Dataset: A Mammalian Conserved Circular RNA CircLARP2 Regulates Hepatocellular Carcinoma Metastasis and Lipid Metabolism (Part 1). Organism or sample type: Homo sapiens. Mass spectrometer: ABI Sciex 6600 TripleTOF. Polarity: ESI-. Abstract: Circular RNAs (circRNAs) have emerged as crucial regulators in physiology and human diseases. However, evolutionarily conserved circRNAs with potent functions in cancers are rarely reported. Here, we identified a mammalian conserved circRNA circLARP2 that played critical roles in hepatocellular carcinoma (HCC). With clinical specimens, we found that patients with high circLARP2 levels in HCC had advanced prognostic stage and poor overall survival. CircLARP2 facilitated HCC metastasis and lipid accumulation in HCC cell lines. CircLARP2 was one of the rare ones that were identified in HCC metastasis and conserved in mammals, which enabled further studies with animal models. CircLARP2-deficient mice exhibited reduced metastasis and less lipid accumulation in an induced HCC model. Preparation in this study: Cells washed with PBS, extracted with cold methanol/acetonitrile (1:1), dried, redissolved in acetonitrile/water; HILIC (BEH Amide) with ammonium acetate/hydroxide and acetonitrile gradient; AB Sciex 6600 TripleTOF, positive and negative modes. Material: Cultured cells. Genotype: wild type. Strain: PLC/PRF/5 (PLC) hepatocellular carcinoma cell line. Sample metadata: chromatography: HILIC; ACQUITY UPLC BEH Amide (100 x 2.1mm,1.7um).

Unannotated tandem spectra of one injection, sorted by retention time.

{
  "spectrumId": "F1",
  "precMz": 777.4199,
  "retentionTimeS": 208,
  "MZ": [777.421, 774.486, 774.380, 773.532, 773.505, 773.399, 754.405, 753.394],
  "intensity": [100, 13, 6, 6, 13, 19, 6, 6]
}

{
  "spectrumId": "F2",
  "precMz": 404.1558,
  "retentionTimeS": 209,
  "MZ": [368.139, 255.082, 232.110, 220.122, 220.109, 213.083, 212.085, 212.069, 199.072, 181.065, 181.057, 153.027, 138.047, 74.024],
  "intensity": [50, 100, 25, 25, 50, 25, 25, 25, 25, 25, 50, 25, 25, 25]
}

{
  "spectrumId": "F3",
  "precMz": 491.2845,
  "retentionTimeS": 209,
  "MZ": [491.287, 489.227, 461.218, 460.232, 459.234, 360.186, 341.254, 286.181, 191.069, 189.070, 179.081, 140.975, 130.087, 116.069],
  "intensity": [100, 29, 16, 6, 47, 6, 6, 6, 15, 12, 18, 4, 26, 6]
}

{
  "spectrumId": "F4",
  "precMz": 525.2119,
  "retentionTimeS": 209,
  "MZ": [491.293, 491.249, 490.238, 489.227, 471.218, 461.224, 459.222, 342.148, 189.070, 179.079, 172.038, 130.091, 130.084, 116.069],
  "intensity": [22, 7, 9, 100, 4, 4, 41, 4, 20, 9, 2, 2, 4, 2]
}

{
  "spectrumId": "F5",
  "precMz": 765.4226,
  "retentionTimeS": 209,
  "MZ": [765.413, 574.518, 526.343, 489.233, 459.243, 459.228, 426.317, 189.068, 92.930],
  "intensity": [100, 8, 8, 41, 8, 25, 8, 8, 8]
}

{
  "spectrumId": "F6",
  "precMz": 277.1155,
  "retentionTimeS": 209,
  "MZ": [191.112, 171.068, 147.047, 144.869, 139.088, 87.054, 74.023],
  "intensity": [33, 33, 67, 33, 33, 33, 100]
}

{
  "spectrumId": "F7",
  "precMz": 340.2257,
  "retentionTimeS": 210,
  "MZ": [340.222, 304.098, 283.068, 227.144, 203.087, 183.143, 172.064, 151.019, 150.886, 146.869, 130.092, 92.928],
  "intensity": [18, 36, 18, 18, 18, 18, 100, 36, 18, 18, 18, 36]
}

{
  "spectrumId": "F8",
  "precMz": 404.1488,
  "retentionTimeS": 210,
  "MZ": [368.150, 344.128, 213.087, 183.147, 181.065, 172.046, 138.055, 58.029],
  "intensity": [50, 50, 50, 50, 100, 50, 50, 100]
}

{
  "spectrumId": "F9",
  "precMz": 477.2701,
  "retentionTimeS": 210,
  "MZ": [433.250, 258.107],
  "intensity": [100, 33]
}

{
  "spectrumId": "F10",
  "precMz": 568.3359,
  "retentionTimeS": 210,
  "MZ": [568.331, 538.332, 538.312, 301.977, 273.080, 258.139, 248.986, 246.979, 228.134, 195.979, 193.982, 152.880, 140.970, 114.053],
  "intensity": [100, 31, 31, 15, 15, 15, 15, 15, 31, 31, 31, 15, 15, 15]
}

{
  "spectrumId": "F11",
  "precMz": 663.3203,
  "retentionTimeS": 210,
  "MZ": [663.315, 661.199, 645.315, 568.328, 548.308, 548.285, 524.214, 293.060],
  "intensity": [100, 9, 19, 9, 9, 19, 9, 9]
}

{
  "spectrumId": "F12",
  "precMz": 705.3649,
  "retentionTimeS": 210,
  "MZ": [705.369, 675.384, 675.351, 675.322, 663.398, 663.340, 663.304, 618.367, 564.325, 548.279, 535.002, 391.167],
  "intensity": [100, 6, 6, 6, 13, 6, 13, 6, 6, 6, 6, 6]
}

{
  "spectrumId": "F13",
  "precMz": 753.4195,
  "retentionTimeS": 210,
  "MZ": [753.421, 717.444, 717.399, 715.375, 706.358, 706.339, 705.369, 663.326, 283.262],
  "intensity": [100, 6, 11, 6, 11, 6, 17, 6, 6]
}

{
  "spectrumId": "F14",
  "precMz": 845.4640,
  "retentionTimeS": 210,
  "MZ": [845.459, 842.826, 842.777, 754.416, 753.532, 753.459, 753.409, 753.370, 706.369, 705.391, 705.357, 663.311, 594.541],
  "intensity": [100, 9, 9, 9, 19, 19, 69, 9, 9, 19, 9, 9, 9]
}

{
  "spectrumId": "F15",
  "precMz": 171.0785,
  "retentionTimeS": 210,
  "MZ": [74.027],
  "intensity": [100]
}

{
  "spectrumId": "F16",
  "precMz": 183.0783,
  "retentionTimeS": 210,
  "MZ": [42.002],
  "intensity": [100]
}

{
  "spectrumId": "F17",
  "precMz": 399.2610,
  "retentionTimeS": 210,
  "MZ": [399.259, 355.275, 355.259, 341.197, 256.201, 229.150, 225.156, 171.100, 145.097, 143.113, 130.083, 129.105, 115.083],
  "intensity": [100, 67, 33, 33, 100, 33, 33, 33, 33, 33, 33, 33, 33]
}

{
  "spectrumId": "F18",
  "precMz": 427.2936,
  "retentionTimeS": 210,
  "MZ": [383.298, 301.979, 250.983, 248.972, 197.979, 195.973, 143.050, 130.087, 115.085, 89.969, 87.979, 72.939, 70.950, 70.938],
  "intensity": [40, 40, 40, 40, 40, 40, 20, 100, 20, 20, 40, 20, 20, 20]
}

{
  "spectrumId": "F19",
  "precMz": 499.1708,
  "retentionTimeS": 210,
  "MZ": [463.187, 389.135, 299.988, 292.130, 275.104, 260.104, 200.074, 197.967, 195.973, 193.976, 170.059, 142.969, 140.977, 96.011],
  "intensity": [80, 80, 40, 60, 40, 100, 40, 40, 40, 40, 60, 60, 60, 100]
}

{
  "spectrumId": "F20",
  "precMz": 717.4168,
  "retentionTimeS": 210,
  "MZ": [687.407, 630.375, 389.149, 389.138, 384.779, 357.123, 328.121, 292.116, 275.104, 243.077, 170.059, 87.969],
  "intensity": [100, 50, 50, 100, 50, 50, 50, 50, 50, 50, 50, 50]
}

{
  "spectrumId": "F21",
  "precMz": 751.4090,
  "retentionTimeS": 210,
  "MZ": [749.038, 718.412, 717.440, 717.425, 715.409, 715.297, 687.393, 579.274, 389.130, 328.121],
  "intensity": [17, 35, 52, 100, 17, 17, 35, 17, 17, 17]
}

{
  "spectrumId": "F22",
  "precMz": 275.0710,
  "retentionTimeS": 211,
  "MZ": [267.074, 135.031, 108.018, 92.022, 74.027],
  "intensity": [3, 100, 5, 3, 3]
}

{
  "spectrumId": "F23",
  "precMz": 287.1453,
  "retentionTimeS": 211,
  "MZ": [135.028, 111.054, 94.924],
  "intensity": [100, 100, 100]
}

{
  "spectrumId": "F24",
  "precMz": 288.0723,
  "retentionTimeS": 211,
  "MZ": [92.929],
  "intensity": [100]
}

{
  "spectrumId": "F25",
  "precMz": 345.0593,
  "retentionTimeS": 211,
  "MZ": [191.057, 146.866],
  "intensity": [100, 100]
}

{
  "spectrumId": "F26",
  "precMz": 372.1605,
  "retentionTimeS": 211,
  "MZ": [290.186, 242.151, 223.103, 198.129, 136.037, 135.028, 41.995],
  "intensity": [50, 50, 50, 50, 100, 100, 50]
}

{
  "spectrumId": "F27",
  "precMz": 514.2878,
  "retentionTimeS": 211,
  "MZ": [484.255, 302.984, 299.985, 248.966, 246.994, 195.973, 193.990, 193.976, 142.976, 140.980, 140.972, 135.025, 129.073, 125.948],
  "intensity": [67, 33, 33, 33, 67, 67, 33, 100, 33, 33, 33, 33, 33, 33]
}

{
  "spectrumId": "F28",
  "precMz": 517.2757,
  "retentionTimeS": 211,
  "MZ": [354.983, 303.980, 302.972, 301.982, 252.968, 250.974, 248.979, 246.981, 197.975, 195.973, 193.980, 142.976, 140.975, 123.945],
  "intensity": [50, 50, 50, 50, 50, 75, 75, 50, 50, 75, 100, 100, 75, 50]
}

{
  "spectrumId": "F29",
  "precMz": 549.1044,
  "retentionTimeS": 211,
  "MZ": [549.111, 513.273, 505.089, 483.253, 197.973, 195.987, 195.967, 193.972, 165.018, 140.972],
  "intensity": [50, 100, 50, 50, 50, 50, 50, 50, 100, 50]
}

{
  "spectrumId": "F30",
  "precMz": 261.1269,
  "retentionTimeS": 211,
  "MZ": [183.120, 183.109, 183.084, 151.082, 149.076, 144.870, 136.065, 130.091, 122.064, 109.040, 82.069, 74.027, 46.996],
  "intensity": [10, 10, 10, 10, 10, 10, 10, 20, 10, 10, 31, 100, 10]
}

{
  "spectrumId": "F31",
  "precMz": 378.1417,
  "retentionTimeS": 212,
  "MZ": [334.238, 334.176, 222.071, 180.064, 178.086, 162.031, 144.877, 130.083, 115.092, 115.088, 74.022],
  "intensity": [50, 50, 100, 100, 50, 50, 50, 50, 50, 100, 50]
}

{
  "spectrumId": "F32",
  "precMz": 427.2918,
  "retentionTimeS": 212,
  "MZ": [427.289, 383.301, 303.982, 301.984, 246.977, 195.971, 193.982, 164.071, 142.969, 140.977, 130.089, 116.076, 115.083, 89.971],
  "intensity": [100, 75, 50, 50, 50, 75, 75, 75, 75, 75, 100, 75, 50, 50]
}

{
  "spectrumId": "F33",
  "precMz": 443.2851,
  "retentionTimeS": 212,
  "MZ": [413.273, 413.236, 399.262, 342.236, 228.170, 142.977, 140.982, 130.091, 129.065, 116.074, 115.089, 106.919, 87.977, 74.021],
  "intensity": [77, 31, 100, 31, 31, 31, 31, 62, 16, 16, 46, 16, 31, 16]
}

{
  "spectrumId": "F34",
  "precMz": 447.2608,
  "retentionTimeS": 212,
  "MZ": [413.236, 208.140, 195.967, 186.137, 165.070, 164.075, 152.993, 147.045, 144.968, 140.973, 125.949, 74.027, 72.937, 70.948],
  "intensity": [100, 100, 50, 100, 50, 100, 50, 50, 100, 50, 50, 50, 50, 50]
}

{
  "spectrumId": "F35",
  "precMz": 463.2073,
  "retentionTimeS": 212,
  "MZ": [448.297, 427.287, 303.980, 301.989, 250.976, 248.975, 197.977, 195.975, 193.976, 144.965, 142.971, 140.978, 89.971, 87.968],
  "intensity": [19, 28, 28, 28, 28, 19, 47, 91, 38, 38, 100, 70, 28, 19]
}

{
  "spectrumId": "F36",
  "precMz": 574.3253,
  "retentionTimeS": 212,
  "MZ": [574.327, 556.329, 556.306, 545.315, 544.311, 312.190, 262.783, 260.141, 193.986, 193.972, 181.101, 130.083, 113.069, 94.921],
  "intensity": [100, 7, 11, 11, 86, 7, 4, 11, 4, 4, 4, 4, 4, 4]
}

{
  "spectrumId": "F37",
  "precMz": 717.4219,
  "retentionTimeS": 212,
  "MZ": [717.422, 687.404, 655.438, 575.314, 574.340, 574.313, 545.292, 544.331, 544.298, 514.273, 260.129],
  "intensity": [100, 7, 7, 7, 22, 29, 7, 15, 37, 7, 7]
}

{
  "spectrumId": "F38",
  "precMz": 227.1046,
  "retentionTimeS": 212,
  "MZ": [82.060],
  "intensity": [100]
}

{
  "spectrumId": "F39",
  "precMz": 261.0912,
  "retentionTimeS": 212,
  "MZ": [183.080, 151.092, 151.076, 144.869, 139.088, 130.089, 123.091, 121.079, 97.040, 82.067, 74.023, 46.998, 42.001, 41.997],
  "intensity": [12, 16, 8, 12, 8, 8, 4, 4, 4, 12, 100, 8, 4, 12]
}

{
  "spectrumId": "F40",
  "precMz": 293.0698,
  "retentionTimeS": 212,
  "MZ": [249.068, 249.061, 231.053, 221.111, 215.079, 201.033, 183.074, 151.083, 135.031, 108.020, 96.961, 92.026, 74.024],
  "intensity": [10, 20, 20, 10, 10, 10, 10, 10, 100, 10, 20, 20, 10]
}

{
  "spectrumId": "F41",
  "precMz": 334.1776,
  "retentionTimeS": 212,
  "MZ": [267.090, 267.057, 222.056, 207.042, 198.127, 178.033, 144.875, 144.865, 143.122, 130.095, 129.102, 82.063, 74.026],
  "intensity": [33, 33, 33, 33, 67, 33, 67, 67, 67, 67, 33, 33, 100]
}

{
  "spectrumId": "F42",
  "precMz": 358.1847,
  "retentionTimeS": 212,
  "MZ": [324.193, 296.092, 280.210, 263.184, 263.175, 150.050, 140.973, 89.969, 87.973, 74.026, 72.997, 72.940, 42.003, 41.998],
  "intensity": [50, 50, 50, 50, 100, 50, 50, 50, 25, 50, 50, 50, 25, 50]
}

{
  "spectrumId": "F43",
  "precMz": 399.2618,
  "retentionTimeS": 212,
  "MZ": [399.265, 355.269, 268.170, 266.183, 256.208, 255.100, 228.168, 187.112, 152.069, 143.120, 130.084, 115.091, 74.022],
  "intensity": [100, 100, 25, 25, 25, 50, 25, 25, 75, 25, 25, 75, 25]
}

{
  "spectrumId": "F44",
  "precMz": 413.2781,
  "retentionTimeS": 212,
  "MZ": [413.281, 255.093, 166.090, 157.130, 144.967, 142.976, 142.969, 140.970, 139.049, 135.029, 130.086, 129.102, 116.069, 88.044],
  "intensity": [100, 80, 20, 20, 20, 40, 40, 20, 20, 40, 100, 60, 20, 40]
}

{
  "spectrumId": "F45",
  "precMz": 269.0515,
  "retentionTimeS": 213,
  "MZ": [233.027, 143.048, 137.034, 136.037, 135.031, 125.035, 115.053, 108.021, 94.927, 92.926, 92.028, 87.059, 87.051, 42.000],
  "intensity": [11, 21, 37, 27, 100, 21, 27, 16, 21, 53, 5, 5, 5, 11]
}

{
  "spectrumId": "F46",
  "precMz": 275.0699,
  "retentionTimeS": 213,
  "MZ": [233.029, 143.041, 137.034, 136.034, 106.030, 100.006, 92.923, 74.024],
  "intensity": [50, 50, 50, 50, 50, 50, 100, 100]
}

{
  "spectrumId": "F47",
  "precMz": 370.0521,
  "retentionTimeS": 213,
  "MZ": [334.176, 290.188, 267.064, 264.035, 263.059, 231.045, 229.122, 207.038, 167.078, 146.859, 135.033, 96.968, 92.023, 74.023],
  "intensity": [20, 20, 20, 20, 40, 20, 20, 40, 20, 20, 100, 20, 20, 20]
}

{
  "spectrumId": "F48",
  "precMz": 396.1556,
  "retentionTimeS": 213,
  "MZ": [396.154, 370.099, 360.156, 352.132, 334.176, 308.149, 263.052, 164.071, 148.040, 146.857, 135.034, 88.039, 68.010],
  "intensity": [50, 50, 50, 100, 50, 50, 100, 50, 50, 50, 50, 50, 50]
}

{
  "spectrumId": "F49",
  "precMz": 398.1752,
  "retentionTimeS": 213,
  "MZ": [368.141, 352.016, 268.073, 250.122, 215.062, 203.080, 164.066, 148.862, 146.871, 146.864, 128.049, 126.907, 115.088, 88.037],
  "intensity": [50, 50, 50, 50, 50, 50, 50, 50, 50, 100, 50, 50, 50, 50]
}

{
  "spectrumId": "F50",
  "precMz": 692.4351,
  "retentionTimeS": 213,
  "MZ": [692.434, 648.413, 597.491, 487.482, 463.093, 461.981, 448.297, 426.308, 419.115, 408.664, 193.974, 140.973],
  "intensity": [25, 50, 25, 25, 25, 25, 100, 25, 25, 25, 25, 25]
}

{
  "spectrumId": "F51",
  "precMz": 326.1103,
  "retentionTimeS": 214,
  "MZ": [236.080, 208.085, 206.047, 194.060, 193.065, 180.085, 140.980, 94.929],
  "intensity": [100, 56, 19, 19, 37, 19, 19, 19]
}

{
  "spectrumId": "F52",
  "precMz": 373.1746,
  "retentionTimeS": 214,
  "MZ": [282.112, 209.053, 200.138, 192.076, 192.067, 169.095, 163.043, 162.051, 135.046, 135.030, 119.042, 107.046, 101.004, 74.028],
  "intensity": [100, 40, 40, 40, 40, 40, 20, 60, 40, 20, 20, 20, 20, 40]
}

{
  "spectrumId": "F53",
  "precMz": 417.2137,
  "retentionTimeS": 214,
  "MZ": [373.176, 373.111, 244.134, 200.138],
  "intensity": [100, 100, 100, 100]
}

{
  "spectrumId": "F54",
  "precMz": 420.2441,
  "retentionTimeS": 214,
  "MZ": [420.243, 385.251, 341.075, 338.250, 321.076, 152.887, 94.924, 92.928, 80.962],
  "intensity": [100, 50, 50, 50, 50, 100, 50, 50, 50]
}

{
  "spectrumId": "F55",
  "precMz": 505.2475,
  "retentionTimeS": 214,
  "MZ": [505.253, 432.236, 399.271, 263.239, 260.125, 260.066, 244.103, 216.131, 196.105, 195.981, 193.976, 130.086, 113.072, 46.995],
  "intensity": [100, 11, 11, 6, 6, 22, 6, 6, 6, 6, 6, 17, 11, 6]
}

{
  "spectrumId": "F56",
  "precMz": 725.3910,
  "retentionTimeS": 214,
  "MZ": [725.388, 707.083, 561.165, 561.135, 560.284, 560.131, 543.076, 530.277, 419.270, 270.807, 241.013, 144.865, 94.927, 92.930],
  "intensity": [100, 3, 3, 5, 8, 5, 3, 3, 3, 2, 5, 2, 3, 3]
}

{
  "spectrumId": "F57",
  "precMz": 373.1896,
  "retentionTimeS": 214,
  "MZ": [266.055, 265.054, 264.040, 209.059, 208.044, 207.044, 200.146, 169.095, 120.054, 119.048, 103.012, 74.023, 59.019, 42.999],
  "intensity": [100, 33, 16, 33, 25, 16, 33, 33, 16, 25, 16, 16, 8, 8]
}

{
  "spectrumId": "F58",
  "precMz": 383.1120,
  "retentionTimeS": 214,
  "MZ": [383.111, 373.100, 216.146, 209.053, 200.136, 195.969, 181.048, 163.045, 144.970, 142.967, 140.972, 89.971, 87.973, 72.939],
  "intensity": [33, 100, 33, 33, 33, 16, 16, 33, 16, 33, 16, 33, 16, 16]
}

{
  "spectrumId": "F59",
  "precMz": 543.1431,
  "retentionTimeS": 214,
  "MZ": [362.159, 301.984, 271.063, 260.073, 212.075, 193.976, 189.076, 186.049, 172.086, 172.070, 160.077, 142.984, 135.030, 74.021],
  "intensity": [50, 50, 50, 75, 50, 50, 100, 25, 50, 50, 25, 25, 25, 25]
}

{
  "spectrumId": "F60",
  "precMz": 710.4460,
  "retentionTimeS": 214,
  "MZ": [710.453, 675.395, 674.271, 520.592, 516.579, 396.264, 268.799, 92.933],
  "intensity": [100, 5, 5, 5, 5, 5, 11, 5]
}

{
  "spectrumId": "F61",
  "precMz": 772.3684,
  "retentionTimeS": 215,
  "MZ": [772.372, 729.330, 728.343, 710.461, 685.500, 685.478, 626.012, 625.326, 424.187, 203.087, 152.991, 92.929, 87.971, 72.940],
  "intensity": [100, 2, 18, 2, 2, 2, 2, 2, 2, 1, 1, 1, 2, 1]
}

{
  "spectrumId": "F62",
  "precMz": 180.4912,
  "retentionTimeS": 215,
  "MZ": [163.044, 135.048, 134.039, 133.027, 119.053, 117.039, 107.051, 106.043, 105.041, 93.036, 74.003, 72.997, 45.001],
  "intensity": [22, 100, 91, 11, 95, 8, 28, 7, 5, 4, 4, 22, 3]
}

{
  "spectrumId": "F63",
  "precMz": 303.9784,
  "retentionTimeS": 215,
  "MZ": [268.076, 208.055, 163.040, 136.029, 135.048, 135.031, 134.035, 119.051, 107.049, 105.031, 93.036, 89.966, 74.000, 72.996],
  "intensity": [43, 12, 33, 63, 80, 71, 100, 29, 21, 6, 9, 6, 6, 9]
}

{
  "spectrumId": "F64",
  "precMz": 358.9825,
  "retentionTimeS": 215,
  "MZ": [297.079, 285.077, 269.080, 253.084, 241.083, 235.075, 227.072, 223.073, 211.077, 207.081, 136.034, 135.041, 93.033, 72.992],
  "intensity": [57, 55, 27, 100, 56, 20, 20, 40, 55, 16, 20, 16, 20, 62]
}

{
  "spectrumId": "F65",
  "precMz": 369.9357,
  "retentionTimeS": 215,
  "MZ": [264.044, 263.047, 253.084, 246.050, 207.049, 206.053, 163.042, 119.048, 100.010],
  "intensity": [5, 100, 2, 5, 9, 63, 14, 38, 13]
}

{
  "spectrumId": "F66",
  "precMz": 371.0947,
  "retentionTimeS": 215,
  "MZ": [371.094, 264.044, 263.050, 247.036, 207.047, 206.049, 163.038, 119.049, 101.004],
  "intensity": [100, 40, 2, 2, 23, 1, 6, 11, 4]
}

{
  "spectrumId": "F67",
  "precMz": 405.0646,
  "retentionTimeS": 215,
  "MZ": [405.062, 372.094, 371.092, 298.017, 264.040, 253.158, 247.043, 241.013, 223.010, 207.049, 197.027, 163.040, 145.031, 119.053],
  "intensity": [100, 2, 99, 9, 33, 2, 2, 20, 5, 27, 2, 12, 16, 17]
}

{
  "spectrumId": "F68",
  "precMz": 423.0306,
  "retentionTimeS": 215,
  "MZ": [423.028, 406.063, 405.059, 387.054, 371.086, 298.010, 291.091, 264.056, 261.059, 241.013, 145.031, 143.053, 119.057, 119.051],
  "intensity": [7, 7, 100, 7, 18, 7, 7, 7, 7, 18, 15, 7, 7, 11]
}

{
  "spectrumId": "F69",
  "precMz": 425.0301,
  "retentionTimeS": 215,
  "MZ": [405.067, 405.056, 387.065, 387.048, 371.097, 371.081, 261.078, 189.068, 173.081, 141.067, 123.947, 104.037, 87.969, 74.024],
  "intensity": [40, 100, 60, 40, 40, 40, 40, 60, 40, 40, 20, 80, 20, 20]
}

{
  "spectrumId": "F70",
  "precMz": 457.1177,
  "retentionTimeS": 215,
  "MZ": [387.057, 322.082, 321.079, 135.031],
  "intensity": [2, 4, 100, 5]
}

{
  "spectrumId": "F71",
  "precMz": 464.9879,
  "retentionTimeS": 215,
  "MZ": [457.114, 322.077, 321.076, 320.070, 252.968, 246.981, 207.051, 197.979, 195.977, 193.978, 144.968, 142.971, 140.970, 135.038],
  "intensity": [12, 7, 100, 5, 5, 5, 5, 9, 12, 5, 5, 9, 5, 7]
}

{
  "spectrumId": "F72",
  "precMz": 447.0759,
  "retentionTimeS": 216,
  "MZ": [405.050, 388.047, 387.048, 359.059, 315.062, 291.070, 281.013, 253.013, 241.020, 237.020, 223.008, 160.075, 145.029, 59.012],
  "intensity": [5, 7, 100, 15, 3, 3, 21, 3, 8, 5, 8, 3, 33, 5]
}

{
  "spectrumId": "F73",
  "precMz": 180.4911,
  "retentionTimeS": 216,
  "MZ": [163.042, 135.046, 134.039, 133.032, 119.052, 117.034, 107.052, 106.044, 105.035, 93.035, 77.043, 74.005, 72.996, 45.000],
  "intensity": [10, 100, 91, 3, 52, 6, 20, 3, 3, 5, 2, 4, 31, 6]
}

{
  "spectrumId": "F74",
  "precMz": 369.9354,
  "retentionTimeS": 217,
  "MZ": [264.047, 263.050, 246.050, 207.040, 206.051, 163.043, 130.087, 119.051, 100.010],
  "intensity": [8, 100, 8, 5, 69, 13, 2, 40, 13]
}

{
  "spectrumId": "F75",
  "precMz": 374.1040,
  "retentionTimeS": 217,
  "MZ": [371.100, 370.093, 267.051, 264.049, 263.047, 218.057, 210.054, 207.059, 207.046, 206.055, 163.043, 163.036, 119.049, 100.012],
  "intensity": [7, 100, 5, 7, 59, 5, 5, 5, 7, 35, 5, 5, 14, 12]
}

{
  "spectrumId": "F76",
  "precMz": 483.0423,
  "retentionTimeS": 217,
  "MZ": [465.043, 465.016, 300.986, 197.977, 197.963, 195.967, 181.055, 163.034, 145.034, 142.976, 140.980, 119.051, 87.974, 72.943],
  "intensity": [100, 50, 100, 25, 25, 25, 75, 25, 75, 50, 50, 25, 25, 50]
}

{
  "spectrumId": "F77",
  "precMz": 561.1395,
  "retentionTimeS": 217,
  "MZ": [559.376, 543.083, 531.306, 525.058, 483.028, 465.034, 455.091, 371.086, 264.047, 181.046, 163.043, 145.023, 135.029],
  "intensity": [40, 40, 20, 20, 20, 20, 20, 40, 40, 100, 20, 20, 20]
}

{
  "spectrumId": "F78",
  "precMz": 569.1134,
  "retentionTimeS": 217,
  "MZ": [569.105, 561.122, 550.996, 409.983, 407.985, 405.053, 356.980, 354.983, 301.984, 193.976, 181.053, 142.977, 140.977, 87.973],
  "intensity": [100, 80, 17, 17, 17, 17, 17, 17, 17, 17, 89, 8, 17, 8]
}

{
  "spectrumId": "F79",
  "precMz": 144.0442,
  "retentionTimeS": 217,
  "MZ": [144.056, 144.046],
  "intensity": [50, 100]
}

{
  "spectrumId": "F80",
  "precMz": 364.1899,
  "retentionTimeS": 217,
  "MZ": [334.174, 328.231, 328.216, 284.242, 207.050, 203.085, 198.121, 197.126, 147.043, 130.087, 129.105, 103.053, 92.926, 42.999],
  "intensity": [75, 75, 75, 50, 50, 50, 50, 50, 50, 100, 50, 25, 25, 25]
}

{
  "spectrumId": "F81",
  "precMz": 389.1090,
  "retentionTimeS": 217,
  "MZ": [389.108, 371.097, 370.964, 360.146, 353.093, 328.211, 207.042, 189.035, 181.050, 167.047, 163.045, 163.031, 130.081, 119.056],
  "intensity": [100, 67, 33, 33, 33, 33, 67, 33, 67, 33, 33, 33, 33, 33]
}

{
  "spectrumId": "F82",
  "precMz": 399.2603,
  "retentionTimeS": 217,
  "MZ": [399.265, 355.267, 310.098, 298.245, 294.115, 211.145, 185.166, 149.047, 143.123, 130.087, 129.105, 116.071, 73.042, 42.000],
  "intensity": [85, 30, 30, 30, 30, 30, 45, 30, 30, 60, 30, 100, 30, 15]
}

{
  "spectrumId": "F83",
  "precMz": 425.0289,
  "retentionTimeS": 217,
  "MZ": [387.043, 311.141, 301.972, 292.200, 246.983, 243.077, 243.057, 242.118, 220.111, 193.982, 186.054, 163.083, 127.047, 123.945],
  "intensity": [100, 50, 50, 50, 50, 50, 50, 50, 100, 50, 50, 50, 50, 50]
}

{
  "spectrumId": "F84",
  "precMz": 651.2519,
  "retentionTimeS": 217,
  "MZ": [651.243, 607.292, 460.192, 460.162, 425.172, 403.160, 371.135, 359.141, 356.972, 346.133, 246.083, 241.100, 224.059, 187.085],
  "intensity": [100, 38, 51, 25, 13, 25, 13, 13, 13, 13, 13, 25, 13, 13]
}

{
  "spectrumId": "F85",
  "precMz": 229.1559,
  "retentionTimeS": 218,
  "MZ": [229.158, 185.172, 130.089, 96.013, 78.965],
  "intensity": [50, 100, 50, 50, 100]
}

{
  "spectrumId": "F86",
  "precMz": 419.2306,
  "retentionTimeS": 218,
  "MZ": [296.167, 287.168, 284.176, 252.177, 242.118, 235.142, 201.125, 183.112, 146.062, 140.069, 125.074, 88.039, 87.058, 74.028],
  "intensity": [13, 10, 10, 13, 71, 10, 13, 13, 6, 10, 6, 100, 28, 10]
}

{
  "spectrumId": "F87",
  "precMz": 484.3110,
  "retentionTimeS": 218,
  "MZ": [420.223, 419.230, 419.212, 419.192, 296.157, 287.180, 284.166, 242.114, 201.121, 200.138, 186.125, 181.051, 139.043, 88.039],
  "intensity": [25, 50, 100, 75, 25, 50, 25, 50, 25, 75, 25, 25, 25, 100]
}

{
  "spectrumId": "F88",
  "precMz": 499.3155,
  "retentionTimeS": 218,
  "MZ": [484.329, 469.301, 356.982, 303.972, 301.979, 248.981, 195.977, 193.978, 142.974, 140.973, 89.970, 87.969, 72.940, 70.944],
  "intensity": [80, 80, 60, 60, 100, 60, 60, 80, 60, 60, 60, 60, 40, 40]
}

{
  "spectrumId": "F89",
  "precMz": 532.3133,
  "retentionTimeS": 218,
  "MZ": [469.279, 463.251, 401.216, 357.218, 354.983, 323.217, 268.803, 264.780, 220.107, 195.981, 142.969, 140.973, 89.967, 72.940],
  "intensity": [50, 50, 50, 50, 50, 50, 50, 50, 50, 100, 50, 50, 50, 50]
}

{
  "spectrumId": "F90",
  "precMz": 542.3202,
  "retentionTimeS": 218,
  "MZ": [499.295, 498.288, 407.982, 356.979, 352.998, 301.982, 248.979, 197.975, 195.965, 193.974, 186.087, 142.976, 140.976, 130.092],
  "intensity": [6, 100, 4, 4, 4, 4, 4, 4, 2, 4, 9, 4, 4, 2]
}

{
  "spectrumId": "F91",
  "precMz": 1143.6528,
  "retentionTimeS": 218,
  "MZ": [1143.641, 1140.057, 1140.028, 574.323, 573.316, 573.293, 543.305, 543.276, 542.329, 537.256, 498.303, 498.256, 195.967, 140.971],
  "intensity": [100, 1, 1, 1, 3, 3, 1, 1, 1, 1, 1, 1, 1, 1]
}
